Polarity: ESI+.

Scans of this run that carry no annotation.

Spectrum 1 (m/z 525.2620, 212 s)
407.2314/100, 408.2278/16,
421.2462/14, 217.1258/7,
422.2513/7, 155.0921/7,
105.0750/5, 241.0901/4,
91.0590/4, 116.0683/3,
117.0738/3, 141.0764/3,
141.0183/3, 213.0952/3,
165.0721/3, 77.0442/2,
93.0778/2, 407.3596/2

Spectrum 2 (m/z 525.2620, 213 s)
407.2302/100, 408.2396/22,
421.2415/14, 217.1282/10,
241.0908/9, 105.0722/5,
117.0756/5, 242.0935/4,
91.0579/4, 422.2527/4,
133.1094/3, 129.0748/3,
155.0883/3, 348.0954/3,
153.0834/3, 158.0832/3,
213.1056/3, 161.1025/3

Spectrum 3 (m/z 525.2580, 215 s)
407.2287/100, 408.2349/38,
241.0907/34, 348.0756/17,
263.1548/14, 155.0921/14,
157.0692/12, 141.0719/11,
105.0741/9, 141.0201/9,
427.8166/9, 198.1917/8,
199.1877/8, 117.0721/7,
407.7867/7, 79.0577/7,
218.1320/7, 128.0645/7

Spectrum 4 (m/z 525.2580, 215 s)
407.2293/100, 241.0930/34,
348.0745/21, 408.2042/15,
266.8784/13, 408.2422/12,
132.0897/11, 181.1018/11,
93.0760/11, 86.1000/10,
329.1902/10, 407.7981/9,
141.0759/9, 165.0757/8,
218.1270/8, 324.2161/7,
426.8148/7, 474.8262/7

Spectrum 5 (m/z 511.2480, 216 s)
407.2316/100, 408.2325/43,
117.0750/17, 217.1283/12,
155.0875/8, 105.0753/8,
409.2398/8, 91.0580/7,
143.0925/6, 103.0622/5,
129.0758/5, 93.0728/5,
224.0245/4, 126.0572/4,
226.0918/4, 86.1015/4,
399.4381/3, 241.1073/3

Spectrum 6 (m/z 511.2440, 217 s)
407.2304/100, 408.2360/17,
241.0926/13, 217.1244/13,
128.0685/8, 213.0954/8,
155.0869/7, 117.0733/6,
241.0792/5, 222.9676/5,
381.9231/5, 188.0847/4,
408.2160/4, 132.0632/4,
154.0877/4, 157.0743/4,
95.0554/3, 95.0900/3

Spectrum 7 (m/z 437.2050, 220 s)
437.2084/100, 355.2591/24,
273.1139/21, 217.1267/17,
304.1259/10, 363.3225/9,
253.9703/8, 195.0429/7,
252.1844/7, 135.1254/7,
134.1015/7, 225.9567/7,
259.0965/7, 321.9860/7,
343.8063/6, 398.8489/6,
384.8649/6, 384.9190/6

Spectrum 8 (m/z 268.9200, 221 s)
91.0601/100, 201.9528/16,
115.0590/11, 94.0726/7,
156.9596/7, 154.0849/6,
112.9679/5, 131.1006/5,
152.0693/5, 199.9307/4,
92.0705/4, 142.0817/4,
103.0588/4, 239.0817/4,
183.0910/4, 184.0395/4,
198.9367/4, 81.0746/3

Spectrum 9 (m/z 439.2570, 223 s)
439.2627/100, 273.1223/35,
347.8136/28, 313.1881/15,
421.2407/13, 109.0680/12,
345.3157/12, 255.1544/11,
404.2401/11, 95.0855/10,
234.1233/7, 328.2400/7,
149.1006/7, 407.2266/7,
349.1270/7, 91.0591/6,
163.0690/6, 205.0858/6

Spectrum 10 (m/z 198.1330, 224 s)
138.9569/100, 156.9682/53,
91.0542/50, 128.0666/30,
72.9421/21, 78.9867/20,
142.0798/14, 157.9734/12,
70.0725/11, 89.9500/11,
98.9717/11, 72.9911/10,
89.9432/10, 141.0793/10,
107.0851/10

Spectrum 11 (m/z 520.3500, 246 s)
520.3499/100, 137.0744/30,
308.1248/11, 310.0057/11,
427.8025/10, 271.1727/8,
478.3665/6, 406.2741/5,
248.1085/5, 196.1387/5,
147.0471/5, 477.3480/5,
84.0528/4, 189.0618/4,
308.1419/4, 193.2036/3,
389.2408/3, 477.3147/3

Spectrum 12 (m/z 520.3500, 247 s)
520.3513/100, 137.0750/63,
406.2727/17, 478.3481/15,
256.0957/9, 425.8054/8,
153.0176/7, 295.1424/7,
477.3343/7, 266.1227/7,
308.1377/6, 443.3007/6,
328.1792/5, 407.8111/5,
136.1150/5, 292.1133/4,
310.1370/4, 188.0756/4

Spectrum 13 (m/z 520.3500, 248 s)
520.3467/100, 137.0740/78,
308.1258/18, 441.3422/15,
477.3521/11, 266.1116/10,
410.7640/10, 340.8187/9,
502.3304/9, 290.1204/9,
434.7008/8, 139.0818/8,
486.0842/8, 502.2399/7,
183.1161/7, 501.3007/7,
333.2324/6, 475.3217/6

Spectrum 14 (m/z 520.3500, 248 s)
520.3525/100, 137.0731/78,
294.0044/21, 502.3419/16,
266.1122/15, 147.0467/14,
432.1052/12, 225.1046/12,
138.0717/10, 290.1283/8,
308.1250/8, 146.0629/8,
425.8205/7, 459.3292/7,
477.3506/6, 101.1104/6,
328.2135/6, 303.1033/6

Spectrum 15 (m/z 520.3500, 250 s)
520.3480/100, 137.0735/37,
467.3280/12, 308.1299/11,
185.9519/11, 406.2769/10,
119.0573/9, 414.9627/9,
152.0331/9, 378.2766/8,
179.0844/7, 457.2568/7,
503.5361/6, 90.0387/6,
149.9841/6, 396.0957/5,
458.1857/5, 252.1314/5

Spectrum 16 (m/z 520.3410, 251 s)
520.3483/100, 137.0754/42,
290.1201/13, 441.3816/9,
421.8024/8, 194.0481/7,
266.1109/7, 211.0850/7,
477.3472/7, 308.1283/6,
460.3376/5, 378.2739/5,
459.3383/5, 91.0611/4,
423.2824/4, 196.0259/4,
251.0978/4, 402.1661/4

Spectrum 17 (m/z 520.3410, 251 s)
137.0734/100, 409.2741/40,
378.2689/26, 249.0968/19,
406.2697/14, 510.3837/12,
407.7798/11, 308.1234/10,
428.7762/10, 91.0528/7,
138.0776/7, 291.1309/7,
171.0833/7, 347.0437/7,
408.8104/7, 309.1249/6,
396.1457/6, 185.1378/6

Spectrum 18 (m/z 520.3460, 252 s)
520.3506/100, 137.0733/77,
308.1243/12, 248.1106/9,
378.0612/7, 111.0403/7,
414.7339/7, 159.0473/6,
290.1131/6, 477.3492/6,
272.1003/6, 306.1758/5,
322.1519/5, 122.0631/5,
256.8830/5, 174.1056/5,
409.7897/5, 494.9944/5

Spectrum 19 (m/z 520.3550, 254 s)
137.0746/100, 308.1336/35,
290.1216/20, 248.1082/16,
194.0481/13, 484.4115/12,
378.2716/10, 291.1218/10,
138.0752/8, 183.0891/7,
191.0816/5, 413.2715/5,
484.3317/5, 408.2092/5,
244.1412/4, 135.1270/4,
167.9295/4, 379.2612/4

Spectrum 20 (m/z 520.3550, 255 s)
520.3513/100, 137.0736/36,
308.1321/11, 378.2821/4,
406.2676/3, 248.1096/3,
290.1209/3, 138.0766/2,
194.0506/1, 195.0885/1,
152.0378/1, 388.2440/1,
249.0914/1, 309.1476/1,
407.2601/1, 161.0852/1,
393.2326/1, 423.2947/1

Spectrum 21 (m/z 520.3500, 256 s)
520.3477/100, 137.0734/24,
308.1296/14, 290.1213/5,
406.2676/4, 378.2702/4,
502.3340/1, 248.1087/1,
138.0764/1, 147.0581/1,
407.2718/1, 152.0373/1,
266.1167/1, 309.1290/1,
379.2732/1, 194.0519/1,
423.2990/1, 391.0829/1

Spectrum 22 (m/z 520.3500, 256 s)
520.3488/100, 137.0737/43,
308.1304/14, 290.1205/5,
406.2674/4, 378.2696/4,
248.1061/3, 266.1183/3,
194.0486/2, 309.1307/1,
379.2738/1, 502.3383/1,
147.0589/1, 423.2922/1

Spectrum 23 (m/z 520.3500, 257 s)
520.3469/100, 137.0740/27,
308.1296/14, 378.2719/5,
290.1195/5, 406.2655/4,
266.1176/2, 309.1329/2,
379.2690/1, 248.1064/1,
502.3369/1, 138.0748/1,
291.1236/1, 147.0584/1,
249.0925/1, 194.0478/1,
484.3204/1

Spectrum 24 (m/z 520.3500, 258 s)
520.3494/100, 137.0739/38,
308.1309/14, 290.1186/6,
378.2715/5, 406.2669/3,
248.1058/2, 266.1194/2,
138.0747/2, 194.0450/2,
147.0568/1, 152.0380/1,
407.2733/1, 309.1338/1,
379.2796/1

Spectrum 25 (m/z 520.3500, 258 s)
520.3469/100, 137.0734/25,
308.1301/13, 290.1198/5,
378.2719/5, 406.2641/4,
309.1315/1, 248.1070/1,
379.2667/1, 266.1159/1,
147.0609/1, 138.0782/1,
407.2774/1, 484.3279/1,
502.3374/1, 194.0489/1,
152.0399/1, 308.1650/1

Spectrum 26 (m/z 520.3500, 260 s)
520.3489/100, 137.0738/47,
378.2681/8, 308.1306/7,
406.2682/6, 290.1208/4,
248.1103/4, 309.1317/2,
502.3363/2, 138.0729/2,
147.0584/2, 379.2773/1,
484.3199/1, 266.1254/1,
194.0458/1, 322.1382/1

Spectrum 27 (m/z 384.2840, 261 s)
84.0482/100, 102.0599/28,
148.0606/20, 130.0546/16,
207.1019/14, 77.0439/14,
148.0762/12, 165.0745/10,
287.8607/9, 85.0569/9,
97.1094/9, 116.0622/8,
218.1154/8, 221.1461/8,
230.0988/8, 239.0834/8,
269.8522/8, 167.0930/8

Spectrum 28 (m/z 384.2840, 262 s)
84.0489/100, 130.0526/78,
102.0594/30, 287.8604/23,
81.0748/19, 91.0587/15,
212.9014/15, 217.1081/13,
93.0746/11, 124.0093/10,
118.0839/10, 130.0797/10,
104.0669/9, 237.2332/9,
245.2054/8, 296.3376/7,
120.0710/6, 289.8422/6

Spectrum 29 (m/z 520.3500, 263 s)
520.3470/100, 137.0742/38,
378.2706/8, 406.2637/8,
308.1294/7, 290.1171/5,
138.0769/3, 248.1074/3,
407.2630/1, 249.0948/1,
152.0351/1, 379.2729/1,
246.1274/1, 423.2986/1,
502.3355/1

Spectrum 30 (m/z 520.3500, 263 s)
520.3503/100, 137.0737/54,
308.1307/10, 406.2678/8,
378.2735/6, 290.1203/5,
266.1154/4, 138.0760/3,
194.0448/2, 248.1102/2,
309.1359/2, 292.9900/1,
249.0928/1, 152.0356/1

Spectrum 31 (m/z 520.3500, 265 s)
520.3505/100, 137.0745/52,
406.2674/14, 308.1289/10,
378.2691/8, 290.1211/4,
379.2759/4, 194.0498/4,
138.0768/3, 502.3226/3,
512.2987/3, 477.3381/2,
433.3351/2, 249.0986/2,
166.0542/2, 266.1171/2,
377.6559/1, 393.7699/1

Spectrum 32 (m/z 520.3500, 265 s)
520.3510/100, 137.0723/54,
308.1314/11, 194.0543/7,
378.2773/6, 406.2644/5,
267.1254/3, 459.3333/3,
502.3487/3, 290.1243/3,
138.0586/2, 266.1268/2,
328.0870/2, 218.0925/2,
404.8952/2, 310.1370/2,
361.2338/2, 401.9911/2

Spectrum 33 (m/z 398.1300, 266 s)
293.0849/100, 223.0086/68,
209.9966/67, 208.9945/47,
169.9758/26, 294.0955/24,
211.0028/23, 251.0363/16,
97.0646/15, 237.0206/14,
334.1164/11, 295.0832/11,
168.9678/10, 91.0590/7,
140.9729/7, 311.0987/7,
211.9952/6, 141.0167/6

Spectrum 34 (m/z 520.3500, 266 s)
520.3492/100, 137.0761/44,
308.1264/16, 290.1259/13,
378.2765/5, 138.0812/5,
238.1610/5, 275.7030/5,
505.3965/5, 181.0907/4,
207.1238/4, 406.2589/4,
379.2805/4, 478.3425/3,
297.1358/3, 458.3643/3,
469.1543/3, 475.3275/3

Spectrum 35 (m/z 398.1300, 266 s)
293.0856/100, 210.0002/82,
223.0062/80, 208.9883/41,
294.0889/33, 169.9724/32,
211.0039/30, 237.0230/23,
182.0015/20, 224.0125/20,
251.0369/20, 167.9647/17,
311.0995/16, 142.9810/14,
195.9996/13, 234.9884/13,
292.1009/13, 110.0101/13

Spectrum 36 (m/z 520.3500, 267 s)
137.0768/100, 520.3452/58,
266.1252/23, 195.0492/19,
406.2783/12, 512.4912/12,
406.2522/11, 378.2724/10,
161.0707/9, 362.2542/8,
116.0214/8, 280.0137/8,
406.2633/7, 282.0689/7,
423.2948/7, 427.8128/7,
147.0583/6, 290.1279/6

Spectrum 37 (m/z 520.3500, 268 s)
520.3508/100, 137.0752/73,
308.1391/30, 406.2788/12,
290.1264/10, 138.0769/9,
92.0635/8, 194.0530/8,
253.1435/7, 249.1097/7,
485.2804/6, 196.0017/6,
252.1958/5, 191.0836/5,
475.3139/5, 314.2577/5,
97.1066/5, 125.0347/5

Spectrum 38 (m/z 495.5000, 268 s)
495.5010/100, 266.2558/13,
115.0924/5, 284.2666/5,
212.2460/3, 140.1111/2,
94.0644/2, 112.0780/1,
220.2157/1, 240.2382/1,
212.2306/1, 264.2347/1,
236.2542/1, 327.3096/1,
285.2722/1, 267.2619/1,
254.2488/1, 141.0874/1

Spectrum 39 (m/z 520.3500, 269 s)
520.3476/100, 137.0737/39,
104.1162/16, 398.2869/15,
405.2566/11, 406.2809/9,
479.1501/9, 378.2670/8,
306.0344/8, 86.0988/8,
326.9143/5, 171.0030/5,
266.0168/5, 510.5846/5,
283.1542/5, 272.0743/5,
442.3127/5, 153.0187/4

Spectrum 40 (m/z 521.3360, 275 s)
138.0954/100, 478.3416/36,
477.3493/36, 459.3091/19,
428.1238/13, 460.3389/9,
407.8025/7, 137.0719/7,
173.0800/7, 456.3715/6,
193.1086/6, 319.9117/6,
236.1843/6, 293.1963/6,
363.0904/6, 376.0629/6,
276.0615/5, 139.0965/5

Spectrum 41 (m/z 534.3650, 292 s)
534.3624/100, 137.0757/53,
152.1125/11, 474.8047/8,
325.0515/7, 308.1329/6,
330.1210/6, 420.2627/4,
251.1397/4, 493.2380/4,
308.1098/3, 221.0938/3,
290.1111/3, 392.2885/3,
263.1814/3, 138.0753/3,
67.0583/3, 230.0918/2

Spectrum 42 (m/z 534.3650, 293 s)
534.3625/100, 137.0732/22,
308.1296/12, 392.2850/6,
290.1178/5, 420.2756/3,
266.1179/3, 248.1078/3,
393.2858/2, 276.0967/2,
152.1119/1, 309.1339/1,
421.2916/1, 194.0475/1,
477.8073/1, 138.0752/1,
152.0397/1, 249.0874/1

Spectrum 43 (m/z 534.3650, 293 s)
534.3641/100, 137.0730/26,
308.1318/12, 420.2849/4,
290.1233/3, 392.2871/3,
248.1069/2, 309.1340/2,
516.3557/1, 421.2897/1,
138.0763/1, 194.0476/1,
147.0593/1, 291.1360/1,
266.1215/1, 249.0948/1,
138.0667/1, 269.1589/1

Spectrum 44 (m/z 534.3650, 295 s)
534.3668/100, 137.0735/35,
308.1306/10, 392.2892/4,
290.1189/4, 420.2829/3,
266.1174/2, 248.1085/2,
516.3536/1, 147.0565/1,
194.0502/1, 291.1224/1,
249.0896/1, 437.3097/1,
96.0954/1

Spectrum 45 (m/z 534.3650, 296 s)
534.3633/100, 137.0740/21,
308.1288/7, 392.2879/4,
420.2820/4, 290.1267/3,
309.1338/2, 194.0556/1,
393.2873/1, 138.0765/1,
310.1379/1, 266.1300/1,
421.2962/1, 248.1151/1,
266.1169/1, 437.2955/1,
474.8305/1, 464.0911/1

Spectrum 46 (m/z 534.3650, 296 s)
534.3649/100, 137.0732/28,
308.1334/9, 290.1166/4,
420.2804/3, 392.2839/3,
138.0745/2, 246.1307/2,
147.0575/1, 266.1136/1,
516.3615/1, 152.1146/1,
291.1296/1, 309.1274/1,
150.0603/1, 249.0995/1,
421.2864/1, 393.2871/1

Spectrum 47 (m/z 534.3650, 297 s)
534.3629/100, 137.0735/19,
308.1287/11, 392.2866/3,
290.1166/3, 194.0504/3,
266.1180/2, 420.2883/2,
421.2871/2, 249.0923/1,
152.0314/1, 376.0598/1,
437.3008/1, 297.8485/1,
474.8137/1, 475.8145/1,
404.2713/1, 516.3649/1

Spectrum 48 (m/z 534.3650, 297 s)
534.3651/100, 137.0736/33,
308.1331/11, 392.2839/6,
420.2840/6, 138.0709/4,
290.1200/3, 249.0868/2,
314.1478/1, 266.1073/1,
517.3718/1, 516.3457/1,
474.8239/1, 248.1112/1,
147.0596/1, 309.1359/1,
393.2853/1

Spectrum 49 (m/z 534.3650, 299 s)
534.3655/100, 137.0736/40,
308.1297/8, 392.2826/5,
420.2827/5, 290.1214/4,
138.0768/2, 421.2853/2,
248.1071/2, 266.1184/1,
194.0493/1, 249.1024/1,
393.2912/1

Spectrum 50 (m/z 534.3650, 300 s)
534.3622/100, 137.0731/24,
308.1290/12, 290.1199/5,
420.2802/4, 392.2866/4,
248.1073/2, 266.1216/1,
309.1321/1, 138.0763/1,
516.3470/1, 152.0396/1,
194.0478/1, 421.2853/1,
393.2917/1, 437.3072/1

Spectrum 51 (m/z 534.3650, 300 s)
534.3652/100, 137.0737/40,
308.1307/13, 290.1191/6,
420.2872/5, 392.2877/4,
421.2871/2, 266.1175/2,
194.0491/2, 516.3592/1,
248.1061/1, 309.1332/1,
138.0749/1, 147.0576/1,
152.0384/1

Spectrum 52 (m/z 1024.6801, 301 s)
227.1825/100, 685.4635/84,
340.2161/73, 453.3090/69,
471.3147/68, 245.1920/66,
342.2098/65, 441.2798/62,
322.2078/62, 199.1891/52,
328.1998/48, 435.2944/37,
548.3914/33, 201.1320/32,
584.4039/29, 566.3875/26,
229.1217/26, 586.3882/24

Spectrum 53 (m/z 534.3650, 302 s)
534.3643/100, 137.0737/31,
308.1314/10, 290.1190/5,
420.2860/4, 392.2819/3,
248.1067/2, 138.0748/2,
266.1216/2, 194.0464/2,
152.0394/2, 309.1275/2,
421.2764/1, 516.3447/1

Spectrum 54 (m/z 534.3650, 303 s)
534.3643/100, 137.0735/39,
308.1294/9, 420.2808/6,
290.1205/4, 392.2842/4,
248.1056/3, 194.0470/3,
138.0784/3, 266.1231/2,
437.3184/2, 152.0384/1,
309.1278/1, 249.1006/1

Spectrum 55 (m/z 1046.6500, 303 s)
1046.6592/100, 802.4789/7,
707.4418/6, 933.5743/6,
934.5729/3, 534.3743/3,
730.4780/3, 708.4513/2,
594.3701/2, 820.4803/2,
843.8426/2, 648.2722/1,
821.4818/1, 595.3754/1,
935.5969/1, 463.2733/1,
820.6933/1, 974.6628/1

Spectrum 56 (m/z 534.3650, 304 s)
534.3656/100, 137.0734/33,
308.1305/9, 392.2854/6,
420.2842/5, 290.1142/3,
138.0799/2, 309.1393/2,
248.1049/2, 138.0684/1,
437.3105/1, 194.0548/1,
147.0549/1, 249.0832/1,
393.2905/1, 421.2878/1,
498.3499/1, 291.1194/1

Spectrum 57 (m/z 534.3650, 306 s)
534.3641/100, 137.0732/41,
420.2879/7, 308.1283/7,
392.2872/5, 248.1125/5,
266.1227/4, 290.1186/2,
138.0740/2, 421.2985/2,
309.1393/2, 198.1267/1,
517.3650/1, 498.3425/1,
291.1305/1, 194.0488/1,
419.3064/1

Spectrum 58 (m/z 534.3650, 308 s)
534.3625/100, 137.0732/28,
308.1311/7, 392.2847/5,
290.1402/4, 420.2786/3,
290.1154/3, 309.1319/3,
248.1108/3, 194.0506/3,
290.1282/2, 498.3427/2,
191.0872/2, 474.8147/2,
393.3001/1, 294.0966/1,
421.2836/1, 426.3121/1

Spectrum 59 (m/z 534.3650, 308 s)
534.3669/100, 137.0738/57,
308.1299/8, 392.2957/8,
131.0891/6, 498.3444/6,
393.7180/5, 306.1170/4,
457.8126/3, 420.2811/3,
290.1127/3, 334.2718/3,
340.1765/3, 420.3177/3,
302.1975/2, 413.8206/2,
211.1538/2, 435.7488/2

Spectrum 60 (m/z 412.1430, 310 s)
307.1019/100, 223.0083/62,
112.0810/42, 209.9978/31,
265.0538/24, 208.9927/21,
169.9799/18, 251.0397/16,
237.0192/16, 133.0672/16,
309.1062/12, 211.0069/11,
325.1160/11, 182.0086/11,
308.1000/10, 130.0910/10,
167.9604/10, 180.9956/9
